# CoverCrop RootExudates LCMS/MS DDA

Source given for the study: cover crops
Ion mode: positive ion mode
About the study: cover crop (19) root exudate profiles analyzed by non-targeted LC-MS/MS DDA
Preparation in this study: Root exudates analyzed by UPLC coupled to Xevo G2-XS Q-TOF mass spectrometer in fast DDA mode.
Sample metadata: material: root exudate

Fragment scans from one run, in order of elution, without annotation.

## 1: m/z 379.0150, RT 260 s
# main peaks (> 10 %)
112.1138	113.1187	129.0804	149.0250	149.0335	167.0320	183.0882	205.0928	211.0827	229.0889	231.0858	231.0953	287.1234	297.1231	321.0961	333.1650
# other peaks (≤ 10 %)
98.0762	111.0413	148.0791	149.0186	153.1089	171.0865	181.0689	203.0457	207.0587	207.0696	211.0754	239.1298	281.0832	298.1048	304.1528	316.1780	333.1742	361.1294	361.2070	362.1171

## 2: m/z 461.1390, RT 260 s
# main peaks (> 10 %)
179.0331	229.0707	269.1010	287.1183	357.0192	357.1136	357.1275	358.0285	403.1167
# other peaks (≤ 10 %)
83.0867	113.0251	114.0892	126.0519	149.0223	153.1025	171.0659	179.1292	197.0441	207.0792	215.0560	230.0721	232.0718	242.1488	255.0866	255.2218	287.1062	295.2104	313.1263	345.1899	362.1724	364.2136	378.1276	385.1221	404.1328	415.0696	426.2399

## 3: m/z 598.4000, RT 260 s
# main peaks (> 10 %)
112.1095	114.0946	210.1574	211.0662	227.1728	241.1579	248.1344	337.2135	340.2676	341.2420	344.1837	355.2273	357.2878	358.2738	436.3350	453.3490	454.3372	455.3321	467.3063	467.3262	468.2947	468.3270	469.3111	472.3545	563.3900	580.4117	581.3970	581.4238	582.3870
# other peaks (≤ 10 %)
229.1674	309.9331	323.2359	338.2437	338.6578	447.1883	450.3135

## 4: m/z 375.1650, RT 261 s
# main peaks (> 10 %)
149.0250	167.0355	204.9815	261.1317	352.9966
# other peaks (≤ 10 %)
204.1107	207.0602	262.1367	345.1896	371.0160

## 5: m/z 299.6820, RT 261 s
# main peaks (> 10 %)
100.1114	100.1170	105.0741	111.0437	114.0922	121.0670	139.0856	141.1148	141.1262	148.1204	157.0687	160.0466	160.0834	163.0364	168.0021	168.9900	171.0545	172.0885	181.0713	182.1530	196.1743	197.1046	197.1760	199.0653	201.0703	210.1494	213.0718	216.0664	217.0686	218.0694	218.0810	218.1153	237.1362	255.1538	282.1123	282.1410

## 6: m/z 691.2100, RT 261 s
# main peaks (> 10 %)
120.0853	127.0768	202.0862	334.0884	374.1343	380.2044	383.1611	395.0053	433.2097	462.0725	477.1034	496.8222	497.0415	503.1584	522.2308	523.1850	527.1770	528.2100	541.2334	544.3006	566.2571	569.6818	573.6022	579.8063	610.1200	636.3693	637.1121	647.2281	647.4578	648.2955	655.2646	664.2498	672.3181	674.2202

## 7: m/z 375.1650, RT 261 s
# main peaks (> 10 %)
149.0253	167.0358	204.9812	261.1320	352.9980
# other peaks (≤ 10 %)
160.9912	207.0740	262.1236	262.1388	345.1877	371.0120

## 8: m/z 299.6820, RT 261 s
# main peaks (> 10 %)
91.0535	96.0783	100.1086	107.0490	110.0595	111.0425	112.1148	114.0913	115.0947	141.1108	141.1185	148.1207	155.1212	163.0385	168.0027	174.9719	182.1545	210.1592	211.1574	213.1943	216.0672	216.0749	217.0691	217.0922	218.0638	218.0744	218.0850	218.9575	219.1149
# other peaks (≤ 10 %)
100.0722	105.0333	110.9805	176.9969	197.0930	212.0783	255.1880

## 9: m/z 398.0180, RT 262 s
# main peaks (> 10 %)
149.0226	215.0556	311.0153	316.1176	317.1229	357.0235	358.0313	381.1947
# other peaks (≤ 10 %)
108.0905	112.1137	119.0524	134.0590	135.0839	138.0945	149.0298	157.0522	207.0637	207.0766	224.0858	226.1542	240.0720	241.0390	253.0642	265.1059	266.0639	266.1183	267.0947	298.0563	313.0381	341.1289	353.1918	363.1920	375.0311	380.1913	381.1576	382.1736

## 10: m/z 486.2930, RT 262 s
# main peaks (> 10 %)
114.0894	114.0963	196.1686	210.1503	223.1500	228.1611	245.1896	323.2346	341.2474	386.9796	468.3032
# other peaks (≤ 10 %)
98.1021	149.0193	149.0259	204.9818	207.0628	210.1653	224.1278	227.1774	229.1630	242.1358	243.1398	255.1510	323.9796	336.2255	337.2154	340.2599	342.2367	342.2516	353.0813	354.2424	355.2187	355.2337	358.2703	450.3108	468.3239

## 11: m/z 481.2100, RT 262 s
# main peaks (> 10 %)
181.0526	301.1172	330.1354	365.1257	419.1478	450.1896	451.1993
# other peaks (≤ 10 %)
112.1137	121.0669	135.0534	149.0240	157.1151	165.0600	196.0984	292.0974	299.0841	299.0981	301.1022	302.1245	302.2237	309.1515	310.2719	320.2279	330.2111	331.1331	352.9980	382.0988	400.1097	437.2451	438.1964	439.1718	463.1820	463.2083	463.2466	463.2793	464.2312

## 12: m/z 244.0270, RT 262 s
# main peaks (> 10 %)
154.0644	155.0703	156.0811	172.0779	200.0656	200.0745
# other peaks (≤ 10 %)
96.0479	98.0613	103.0514	103.0578	103.0655	104.0527	117.0670	127.0577	128.0596	129.0741	134.0644	134.9853	135.0685	142.0682	143.0537	145.0733	146.0598	154.0781	157.0862	161.0724	163.0096	167.0836	168.0891	171.1655	198.0968	199.1206	201.0727	201.0819	226.0432

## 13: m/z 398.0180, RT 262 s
# main peaks (> 10 %)
316.1141	357.0195
# other peaks (≤ 10 %)
71.0567	77.0447	114.0932	131.1236	149.0214	154.1237	193.0895	200.1254	206.0571	207.0640	215.0519	228.1355	243.1186	244.1840	245.1624	265.1099	267.0178	281.1419	282.0443	282.1343	285.0393	296.2257	311.0142	311.0484	313.0233	316.1042	316.1300	317.1314	317.1687	328.2116	335.1339	358.0237	363.1704	380.2423

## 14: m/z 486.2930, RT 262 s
# main peaks (> 10 %)
114.0930	121.0292	149.0244	150.0336	196.1711	210.1499	213.2147	215.0541	227.1713	228.1595	228.1692	245.1901	323.2342	337.2080	337.2266	340.2560	341.2461	355.2218	358.2678	368.9702	386.9850	428.1981	468.3110
# other peaks (≤ 10 %)
227.1819	229.1692	243.0020	243.1369	311.1481	336.2334	339.1765	342.2392	375.1160	376.1244	429.1465	439.1274	450.2787

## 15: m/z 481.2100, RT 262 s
# main peaks (> 10 %)
181.0511	301.1069	330.1356	365.1152	419.1504	450.1931
# other peaks (≤ 10 %)
121.0709	135.0437	148.0700	149.0226	149.0796	165.0534	220.1403	261.0382	287.0927	299.0922	299.1080	301.0973	302.1140	302.2099	313.1135	328.1514	331.1419	333.1320	352.9926	363.0775	366.1277	377.1404	377.1570	382.1719	399.1235	419.1816	451.1809	451.1943	451.2154	464.2609

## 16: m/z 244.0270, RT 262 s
# main peaks (> 10 %)
154.0659	156.0823	172.0751	200.0721	201.0747
# other peaks (≤ 10 %)
76.0259	78.0410	81.0441	94.0268	103.0544	104.0535	104.0615	115.0581	122.0245	127.0527	128.0558	129.0698	129.0750	139.8939	155.0677	155.0770	157.0877	163.0792	163.0914	172.0877	173.0775	183.0703	198.0588	226.0632

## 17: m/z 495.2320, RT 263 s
# main peaks (> 10 %)
121.0681	149.0252	181.0496	181.0579	182.0538	207.0687	265.1055	265.1161	299.0935	301.1071	316.1524	344.1493	347.1995	377.1406	391.1542	419.1521	420.1560	450.1971	451.2056	478.2326
# other peaks (≤ 10 %)
118.0592	121.0593	135.0464	196.1037	211.0691	214.1551	273.1126	287.1383	296.0959	328.1540	360.0560	391.1738	451.1908	451.2472	477.2198	477.2711

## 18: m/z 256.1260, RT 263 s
# main peaks (> 10 %)
175.0884	199.1315	199.1426
# other peaks (≤ 10 %)
83.0836	111.0400	111.0497	133.0534	133.0643	139.0370	157.0498	184.1118	185.1182	198.1280

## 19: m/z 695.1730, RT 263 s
# main peaks (> 10 %)
355.0293	413.0735	414.0759
# other peaks (≤ 10 %)
337.0192	356.0370

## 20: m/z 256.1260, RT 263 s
# main peaks (> 10 %)
175.0874	198.1305	199.1375
# other peaks (≤ 10 %)
83.0860	111.0448	120.0790	130.0641	133.0465	148.0783	184.1106	200.1369

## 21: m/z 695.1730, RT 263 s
# main peaks (> 10 %)
355.0337	413.0728	414.0746
# other peaks (≤ 10 %)
337.0221	355.0504	356.0329	414.0880

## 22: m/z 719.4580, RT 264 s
# main peaks (> 10 %)
379.0373	380.0435	437.0728	495.0448	554.1807
# other peaks (≤ 10 %)
283.0640	299.1864	325.1550	362.0380	375.1796	394.0058	407.1806	415.1164	496.0720	593.2041	603.1149	605.4951	659.2943	661.1727	685.2408	690.2744	702.3058	702.3264	702.4653

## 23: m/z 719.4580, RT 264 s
# main peaks (> 10 %)
379.0377	495.0486	495.0819
# other peaks (≤ 10 %)
331.1922	335.1957	363.0771	380.0439	380.1771	381.0551	408.0319	422.1349	426.1280	439.0168	457.2773	458.2605	495.0331	496.0519	586.3491	599.2509	608.7733	648.2149	660.2339	669.2231	693.8008	698.2748	701.4457	702.2520	703.2655

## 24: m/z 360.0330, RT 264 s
# main peaks (> 10 %)
121.0305	149.0228	149.0344	154.9653	193.0496	204.9817	204.9920	213.0109	260.1286	263.0261	279.1327	289.1632
# other peaks (≤ 10 %)
86.0984	109.0324	111.0430	112.0107	114.0539	134.0725	152.0349	156.0877	183.1232	185.0949	187.0258	187.0348	204.1400	205.9875	231.0158	242.0856	258.9963	278.1412	279.1516	300.2049	302.0865	342.1851	342.2070	343.2016

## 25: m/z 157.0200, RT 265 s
# main peaks (> 10 %)
111.0444	115.0575	127.0541	128.0620
# other peaks (≤ 10 %)
53.0393	83.0125	83.0216	83.0526	85.0259	91.0538	93.0325	99.0111	110.0463	116.0487	117.0578	127.0414	128.0527	130.0609	139.0466	141.0705	142.0736

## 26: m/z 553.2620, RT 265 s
# main peaks (> 10 %)
115.0526	207.0673	208.0652	212.1659	249.0516	253.1076	299.1087	305.1182	361.0911	392.1916	419.1322	444.0898
# other peaks (≤ 10 %)
173.0458	205.1097	207.0755	266.1511	271.1060	272.1142	284.1363	294.0245	301.0851	306.0829	311.1888	329.0834	376.4648	379.1772	387.1224	400.2773	404.1067	437.1978	461.2497	490.2774	492.1988	492.2461	494.2572	536.2867

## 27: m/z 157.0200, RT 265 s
# main peaks (> 10 %)
109.0278	111.0454	111.0524	127.0523	128.0660
# other peaks (≤ 10 %)
53.0077	77.0407	81.0133	82.0335	83.0117	83.0480	85.0294	89.0467	91.0516	93.0313	99.0094	102.0505	103.0560	112.0457	112.0553	115.0518	115.0569	116.0538	116.0617	118.0638	126.0514	127.0607	128.0575	129.0654	129.0750	139.0405	141.0732	143.0664	143.0755	143.0855	153.0652

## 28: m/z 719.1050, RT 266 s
# main peaks (> 10 %)
379.0357	495.0514
# other peaks (≤ 10 %)
208.1043	277.0072	361.0222	380.0414	496.0589	507.2368	603.0947	603.1151	605.4518	692.2765	702.2657	719.1033

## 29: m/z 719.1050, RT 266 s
# main peaks (> 10 %)
359.1406	379.0326	380.0418	495.0448	702.2145	702.2495	702.2850
# other peaks (≤ 10 %)
100.1087	133.0896	289.1007	331.0471	353.1218	361.0147	380.2375	453.2948	458.1559	478.0629	495.0709	496.0615	505.1470	528.0907	530.6658	549.1207	560.6168	594.1277	605.4470	605.4785	622.2518	641.7054	690.2829	701.2269	701.2444	701.3604	709.7228

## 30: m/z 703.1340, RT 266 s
# main peaks (> 10 %)
182.0534	284.8833	363.0677	363.0870	364.0782	534.2007	593.8087
# other peaks (≤ 10 %)
201.1138	231.1431	299.0957	304.1631	355.1129	364.0621	365.0534	377.1319	443.1615	449.3248	469.4308	479.2604	492.9539	504.2384	511.1506	519.1896	532.3234	533.3040	537.1855	539.3169	543.1863	559.2475	561.0354	582.8137	613.2724	642.2423	674.7410	686.2283	686.2510

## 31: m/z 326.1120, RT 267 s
# main peaks (> 10 %)
112.1184	208.0871	209.0924	209.1008	223.1110	223.1218	226.0804	227.1314	241.0840	244.0921	244.1000	251.1062	265.0872	265.1123	268.0906	269.1017	293.1034	293.1223	308.1291	309.1345	311.1265
# other peaks (≤ 10 %)
112.1092	158.0703	193.0620	194.0800	206.0725	209.0579	211.0773	221.0989	226.0637	227.0527	235.0788	245.1107	268.1216	283.1025	308.0686

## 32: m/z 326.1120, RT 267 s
# main peaks (> 10 %)
94.0620	124.1163	149.0291	163.1165	184.1351	195.0824	197.1445	208.0792	209.1307	219.0363	222.1078	223.1117	226.0869	226.1025	227.0544	227.1087	237.0944	241.0826	244.0956	244.1047	251.0992	251.1095	252.1214	265.0844	265.1074	265.1217	266.1145	266.1339	268.0885	268.1135	269.1073	282.1129	293.0984	293.1086	308.1295	309.1625

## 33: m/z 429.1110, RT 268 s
# main peaks (> 10 %)
157.0515	215.0531	215.0928
# other peaks (≤ 10 %)
179.0319	216.0536	216.0673	216.0937	237.0725	255.0822	255.0954	325.0897	325.1021	371.0931

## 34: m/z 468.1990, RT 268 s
# main peaks (> 10 %)
126.0567	207.0619	208.1335	432.2038	433.2057	450.2126	451.2188
# other peaks (≤ 10 %)
108.0430	108.0810	110.0991	114.0966	127.0514	127.0580	149.0185	149.0294	167.0989	172.1219	184.0731	207.0759	225.0338	273.1472	297.1068	302.1400	309.0930	310.0063	315.1853	325.9395	335.2579	350.1311	355.1858	379.2060	391.1761	428.7591	450.2862	450.3124	451.3315

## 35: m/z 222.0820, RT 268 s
# main peaks (> 10 %)
83.0928	122.0227	122.0293	123.0230	195.0854	204.1007	204.1082
# other peaks (≤ 10 %)
77.0476	80.0071	82.0659	91.0496	94.0257	98.0338	103.0532	106.0107	109.0052	117.0625	120.0828	135.0942	136.1093	137.0252	137.0708	141.0185	141.0252	142.0121	144.9821	146.0399	147.0121	148.0513	153.1326	161.0210	165.0282	173.0763	176.1273	192.0924	220.1152

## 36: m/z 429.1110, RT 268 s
# main peaks (> 10 %)
157.0503	179.0304	215.0538	215.0908	237.0730	325.0913
# other peaks (≤ 10 %)
216.0546	237.0839	255.0797	255.0905	273.0961

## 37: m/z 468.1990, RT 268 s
# main peaks (> 10 %)
108.0438	126.0533	126.0617	207.0654	208.1349	432.2068	433.2166	450.2143	451.2190
# other peaks (≤ 10 %)
83.0894	102.0640	108.0515	110.0952	110.1022	112.1135	127.0992	147.0535	149.0220	149.0346	166.0488	167.0408	182.0314	207.0782	219.0425	226.1416	234.0027	255.1303	259.1558	274.0854	350.1241	351.1339	368.1179	433.1975	450.2417	451.1282	451.3078

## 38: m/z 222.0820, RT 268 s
# main peaks (> 10 %)
63.9908	122.0243	122.0730	123.0559	145.1047	172.0932	204.1015
# other peaks (≤ 10 %)
63.0233	79.0558	81.0337	82.0764	83.0852	94.0340	94.0685	103.0373	105.0714	112.9705	113.0270	116.9834	123.0231	123.1169	135.0804	135.1217	140.9642	141.0174	145.0443	153.0569	159.1178	163.0294	165.0299	166.0682	166.0918	176.1144	177.1050	179.0545	180.0901

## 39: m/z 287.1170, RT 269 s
# main peaks (> 10 %)
144.0555	205.0976	206.1160	215.1259
# other peaks (≤ 10 %)
96.0974	120.0564	121.0659	121.0735	126.0931	135.0923	136.0885	157.0703	157.1332	161.0577	161.0718	162.0326	162.0859	170.1252	175.1211	181.0839	187.0856	188.0936	189.0845	204.1238	207.1288	212.0704	216.1311	225.0495	225.0585	229.0752	230.0840	241.1412	242.0881	247.1004	269.1602	270.1489

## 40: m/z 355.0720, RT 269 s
# main peaks (> 10 %)
100.1107	112.1151	114.0933	114.0995	121.0677	157.0539	182.1299	188.1275	192.0414	197.0441	208.1157	209.1631	210.1525	212.0537	215.0957	215.1312	217.0752	237.0746	237.1207	238.0332	255.0808	256.0682	265.1527	269.1102	272.1003	273.1041	274.1043	274.1143	274.1417	274.1579	281.7112	312.2061	322.2639	337.1852	337.2068	338.2230
